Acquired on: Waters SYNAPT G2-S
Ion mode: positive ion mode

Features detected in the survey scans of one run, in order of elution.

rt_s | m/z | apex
213 | 210.122 | 8.8e2
214 | 212.237 | 4.7e3
214 | 399.249 | 4.3e3
214 | 324.252 | 3.8e3
214 | 823.329 | 2.4e3
214 | 386.162 | 2.0e3
214 | 427.303 | 1.8e3
214 | 490.317 | 1.7e3
214 | 471.328 | 1.7e3
214 | 992.736 | 1.7e3
214 | 789.242 | 1.6e3
214 | 722.489 | 1.6e3
214 | 964.702 | 1.6e3
214 | 367.108 | 1.5e3
214 | 449.283 | 1.5e3
214 | 344.298 | 1.5e3
214 | 848.509 | 1.5e3
214 | 780.232 | 1.4e3
214 | 860.662 | 1.3e3
214 | 299.160 | 1.3e3
214 | 606.365 | 1.2e3
214 | 302.196 | 1.2e3
214 | 674.499 | 1.2e3
214 | 489.360 | 1.1e3
214 | 283.178 | 1.1e3
214 | 546.398 | 9.8e2
214 | 809.243 | 9.2e2
215 | 1059.272 | 5.9e3
215 | 414.158 | 5.1e3
215 | 104.107 | 5.1e3
215 | 316.283 | 4.9e3
215 | 234.908 | 4.7e3
215 | 332.884 | 4.3e3
215 | 378.138 | 4.2e3
215 | 296.294 | 4.2e3
215 | 262.103 | 4.0e3
215 | 106.086 | 3.9e3
215 | 234.149 | 3.9e3
215 | 360.128 | 3.9e3
215 | 322.237 | 3.4e3
215 | 192.888 | 3.4e3
215 | 396.149 | 3.2e3
215 | 532.381 | 3.1e3
215 | 282.117 | 3.1e3
215 | 251.175 | 3.0e3
215 | 344.315 | 2.9e3
215 | 321.253 | 2.9e3
215 | 294.097 | 2.8e3
215 | 325.211 | 2.8e3
215 | 178.108 | 2.7e3
215 | 367.333 | 2.6e3
215 | 236.164 | 2.4e3
215 | 429.316 | 2.4e3
215 | 306.241 | 2.3e3
215 | 349.182 | 2.3e3
215 | 537.485 | 2.3e3
215 | 308.226 | 2.3e3
215 | 269.185 | 2.2e3
215 | 246.133 | 2.2e3
215 | 794.255 | 2.2e3
215 | 277.091 | 2.2e3
215 | 1076.302 | 2.2e3
215 | 210.076 | 2.2e3
215 | 246.108 | 2.1e3
215 | 136.931 | 2.1e3
215 | 462.155 | 2.1e3
215 | 308.132 | 2.1e3
215 | 290.122 | 2.0e3
215 | 350.144 | 2.0e3
215 | 226.216 | 1.9e3
215 | 262.128 | 1.8e3
215 | 551.500 | 1.7e3
215 | 219.187 | 1.7e3
215 | 220.170 | 1.6e3
215 | 132.066 | 1.6e3
215 | 241.155 | 1.6e3
215 | 243.182 | 1.5e3
215 | 332.693 | 1.4e3
215 | 1024.615 | 1.4e3
215 | 407.334 | 1.4e3
215 | 227.201 | 1.3e3
215 | 751.499 | 1.2e3
215 | 331.208 | 1.1e3
215 | 332.796 | 1.0e3
216 | 150.113 | 7.0e3
216 | 307.226 | 6.3e3
216 | 238.917 | 6.3e3
216 | 160.061 | 6.1e3
216 | 256.927 | 5.8e3
216 | 617.145 | 5.7e3
216 | 461.149 | 3.9e3
216 | 270.242 | 3.8e3
216 | 634.172 | 3.6e3
216 | 298.883 | 3.6e3
216 | 200.998 | 2.9e3
216 | 194.886 | 2.7e3
216 | 304.225 | 2.7e3
216 | 176.961 | 2.5e3
216 | 338.340 | 2.4e3
216 | 342.117 | 2.4e3
216 | 302.945 | 2.4e3
216 | 138.055 | 2.3e3
216 | 132.077 | 2.2e3
216 | 332.133 | 2.2e3
216 | 576.403 | 2.2e3
216 | 399.356 | 2.2e3
216 | 512.411 | 2.0e3
216 | 139.051 | 2.0e3
216 | 489.314 | 1.9e3
216 | 224.165 | 1.8e3
216 | 446.288 | 1.8e3
216 | 103.956 | 1.7e3
216 | 289.215 | 1.7e3
216 | 692.618 | 1.6e3
216 | 314.340 | 1.6e3
216 | 228.978 | 1.5e3
216 | 577.414 | 1.5e3
216 | 620.431 | 1.5e3
216 | 314.268 | 1.5e3
216 | 324.325 | 1.4e3
216 | 233.915 | 1.4e3
216 | 254.247 | 1.3e3
216 | 707.475 | 1.3e3
216 | 781.247 | 1.2e3
216 | 373.304 | 1.2e3
216 | 690.228 | 1.1e3
216 | 262.216 | 9.2e2
217 | 343.295 | 6.4e3
217 | 272.258 | 5.8e3
217 | 371.326 | 4.6e3
217 | 488.356 | 3.4e3
217 | 132.102 | 3.1e3
217 | 536.162 | 2.5e3
217 | 312.253 | 2.5e3
217 | 794.264 | 2.5e3
217 | 380.153 | 2.0e3
217 | 246.221 | 1.9e3
217 | 923.420 | 1.9e3
217 | 672.405 | 1.9e3
217 | 345.273 | 1.8e3
217 | 468.386 | 1.5e3
217 | 427.308 | 1.5e3
217 | 782.258 | 1.5e3
217 | 590.418 | 1.4e3
217 | 280.112 | 1.4e3
217 | 558.419 | 1.1e3
217 | 909.246 | 1.1e3
217 | 672.523 | 1.0e3
217 | 540.445 | 1.0e3
217 | 736.518 | 9.2e2
218 | 822.327 | 6.0e3
218 | 738.233 | 4.9e3
218 | 130.159 | 3.5e3
218 | 269.266 | 2.3e3
218 | 445.291 | 2.2e3
218 | 214.253 | 2.1e3
218 | 1041.297 | 1.8e3
218 | 523.301 | 1.6e3
218 | 740.459 | 1.4e3
218 | 705.499 | 1.3e3
218 | 322.310 | 1.3e3
218 | 752.458 | 1.0e3
218 | 629.312 | 9.9e2
219 | 943.301 | 2.7e3
219 | 724.218 | 2.2e3
219 | 224.128 | 1.9e3
219 | 178.123 | 1.2e3
219 | 425.372 | 1.1e3
219 | 707.488 | 1.1e3
219 | 502.372 | 1.0e3
220 | 721.501 | 4.7e3
220 | 780.245 | 2.8e3
220 | 236.928 | 1.9e3
220 | 616.458 | 1.6e3
220 | 202.180 | 1.6e3
220 | 600.466 | 1.4e3
220 | 650.390 | 1.4e3
220 | 679.451 | 1.3e3
220 | 413.262 | 1.0e3
221 | 476.308 | 2.1e3
221 | 922.418 | 1.9e3
221 | 556.439 | 1.9e3
221 | 652.408 | 1.5e3
221 | 195.122 | 1.3e3
221 | 735.517 | 1.2e3
221 | 1080.792 | 1.2e3
221 | 667.600 | 9.6e2
221 | 269.303 | 8.8e2
221 | 332.587 | 8.6e2
222 | 328.320 | 1.7e3
222 | 763.542 | 1.4e3
222 | 441.295 | 1.2e3
222 | 980.590 | 1.2e3
222 | 379.134 | 8.5e2
223 | 716.432 | 2.5e3
223 | 688.195 | 1.7e3
223 | 363.308 | 1.6e3
223 | 372.346 | 1.3e3
223 | 332.648 | 1.1e3
223 | 269.264 | 9.4e2
223 | 400.340 | 8.3e2
225 | 650.397 | 1.4e3
225 | 904.681 | 1.4e3
225 | 584.354 | 1.4e3
225 | 755.241 | 1.4e3
225 | 462.153 | 1.1e3
225 | 486.358 | 8.7e2
226 | 722.501 | 2.5e3
226 | 576.407 | 2.1e3
226 | 335.340 | 1.7e3
226 | 239.148 | 1.3e3
226 | 629.385 | 1.1e3
226 | 402.267 | 1.0e3
226 | 332.634 | 1.0e3
226 | 805.489 | 8.5e2
226 | 655.381 | 8.1e2
226 | 421.236 | 8.0e2
226 | 993.744 | 7.4e2
226 | 560.325 | 7.4e2
227 | 318.278 | 1.8e3
227 | 579.351 | 1.2e3
227 | 832.498 | 1.2e3
227 | 728.584 | 1.1e3
227 | 738.440 | 1.0e3
227 | 241.152 | 9.1e2
227 | 332.602 | 8.5e2
227 | 733.523 | 8.2e2
228 | 640.587 | 1.8e3
228 | 537.163 | 1.5e3
228 | 100.112 | 1.1e3
228 | 641.362 | 9.3e2
228 | 500.377 | 7.7e2
228 | 881.592 | 6.5e2
229 | 196.878 | 4.1e3
229 | 214.850 | 1.2e3
229 | 876.527 | 1.2e3
229 | 1036.762 | 1.1e3
229 | 788.609 | 1.0e3
229 | 332.381 | 9.6e2
229 | 754.202 | 9.6e2
229 | 952.572 | 8.4e2
229 | 233.079 | 8.3e2
230 | 936.557 | 1.7e3
230 | 835.240 | 1.7e3
230 | 363.306 | 1.5e3
230 | 784.486 | 1.2e3
230 | 673.413 | 8.1e2
230 | 893.541 | 8.1e2
231 | 114.067 | 2.3e3
231 | 149.024 | 1.8e3
231 | 612.187 | 1.7e3
231 | 691.487 | 1.1e3
231 | 612.501 | 9.2e2
231 | 493.311 | 9.0e2
231 | 634.450 | 8.8e2
231 | 681.490 | 8.7e2
231 | 578.373 | 7.7e2
231 | 289.216 | 7.3e2
232 | 694.417 | 1.6e3
232 | 1060.271 | 1.3e3
232 | 674.503 | 1.1e3
232 | 349.328 | 1.1e3
232 | 864.525 | 1.0e3
232 | 848.519 | 9.9e2
232 | 546.396 | 9.3e2
232 | 695.430 | 9.2e2
232 | 597.345 | 8.4e2
232 | 538.164 | 8.1e2
233 | 553.301 | 1.3e3
233 | 618.150 | 1.0e3
233 | 659.486 | 9.4e2
233 | 355.068 | 9.3e2
233 | 673.337 | 9.3e2
233 | 256.263 | 7.5e2
234 | 678.471 | 1.3e3
234 | 332.429 | 9.1e2
234 | 920.551 | 8.9e2
234 | 1124.817 | 8.8e2
234 | 717.366 | 8.5e2
234 | 411.218 | 7.9e2
235 | 177.112 | 2.0e3
235 | 689.209 | 1.8e3
235 | 485.303 | 1.4e3
235 | 332.563 | 1.2e3
235 | 437.232 | 1.1e3
235 | 565.352 | 1.1e3
235 | 577.414 | 1.0e3
235 | 752.535 | 1.0e3
235 | 621.392 | 9.5e2
235 | 499.109 | 9.0e2
235 | 449.286 | 7.8e2
235 | 489.354 | 6.8e2
236 | 705.181 | 2.3e3
236 | 432.278 | 2.2e3
236 | 668.610 | 1.3e3
236 | 184.073 | 1.2e3
236 | 400.377 | 1.1e3
236 | 389.251 | 1.1e3
236 | 332.579 | 1.0e3
236 | 604.346 | 9.6e2
236 | 213.240 | 7.2e2
237 | 664.458 | 1.9e3
237 | 465.255 | 1.2e3
237 | 331.237 | 1.0e3
237 | 677.460 | 1.0e3
237 | 609.382 | 9.8e2
237 | 503.304 | 8.3e2
237 | 224.164 | 8.2e2
237 | 191.023 | 8.1e2
238 | 564.360 | 1.7e3
238 | 892.533 | 1.6e3
238 | 719.521 | 1.1e3
238 | 831.215 | 9.9e2
238 | 446.292 | 9.1e2
238 | 271.153 | 8.3e2
238 | 649.373 | 7.9e2
238 | 451.362 | 7.2e2
239 | 1119.346 | 2.0e3
239 | 721.486 | 1.9e3
239 | 663.453 | 1.5e3
239 | 640.581 | 1.4e3
239 | 304.228 | 1.2e3
239 | 980.582 | 1.1e3
239 | 332.671 | 1.0e3
239 | 689.486 | 9.3e2
239 | 692.403 | 8.9e2
239 | 637.389 | 8.6e2
239 | 568.475 | 7.2e2
239 | 744.577 | 6.9e2
239 | 198.876 | 6.2e2
240 | 476.304 | 2.2e3
240 | 672.406 | 2.0e3
240 | 567.326 | 1.3e3
240 | 533.342 | 1.1e3
241 | 733.540 | 1.7e3
241 | 269.186 | 1.5e3
241 | 430.240 | 1.2e3
242 | 444.331 | 1.6e3
242 | 388.252 | 1.5e3
242 | 332.304 | 1.4e3
242 | 557.440 | 8.0e2
242 | 672.525 | 7.6e2
242 | 332.484 | 6.9e2
243 | 203.150 | 2.8e3
243 | 628.380 | 2.0e3
243 | 243.184 | 1.3e3
243 | 1059.287 | 1.3e3
243 | 705.507 | 1.2e3
243 | 416.372 | 1.2e3
243 | 611.353 | 1.1e3
243 | 364.318 | 9.7e2
243 | 779.263 | 9.0e2
245 | 754.218 | 2.2e3
245 | 687.205 | 2.1e3
245 | 340.195 | 2.0e3
245 | 716.430 | 1.7e3
245 | 804.483 | 1.7e3
245 | 807.246 | 1.5e3
245 | 1076.311 | 1.3e3
245 | 441.316 | 1.2e3
245 | 558.420 | 1.2e3
245 | 822.338 | 1.1e3
245 | 999.684 | 1.0e3
245 | 736.427 | 9.6e2
245 | 500.376 | 9.0e2
245 | 713.331 | 7.1e2
246 | 1119.334 | 1.7e3
246 | 867.235 | 1.6e3
246 | 570.459 | 1.3e3
246 | 400.251 | 1.2e3
246 | 579.354 | 1.2e3
246 | 554.322 | 1.2e3
246 | 760.469 | 1.1e3
246 | 701.408 | 9.2e2
246 | 908.551 | 8.9e2
247 | 415.251 | 2.3e3
247 | 1059.274 | 1.9e3
247 | 957.671 | 9.0e2
247 | 509.322 | 8.8e2
247 | 695.426 | 8.5e2
247 | 460.477 | 8.5e2
247 | 445.288 | 8.0e2
247 | 613.180 | 7.5e2
248 | 760.227 | 2.3e3
248 | 476.307 | 1.8e3
248 | 165.132 | 1.1e3
248 | 747.533 | 1.0e3
248 | 693.458 | 9.6e2
249 | 457.268 | 4.9e3
249 | 585.360 | 1.4e3
249 | 441.296 | 1.2e3
249 | 276.268 | 8.1e2
249 | 913.470 | 7.6e2
250 | 691.490 | 1.0e3
250 | 214.850 | 1.0e3
250 | 673.331 | 9.0e2
250 | 772.607 | 7.5e2
250 | 493.203 | 7.1e2
251 | 410.286 | 1.3e3
251 | 327.081 | 1.1e3
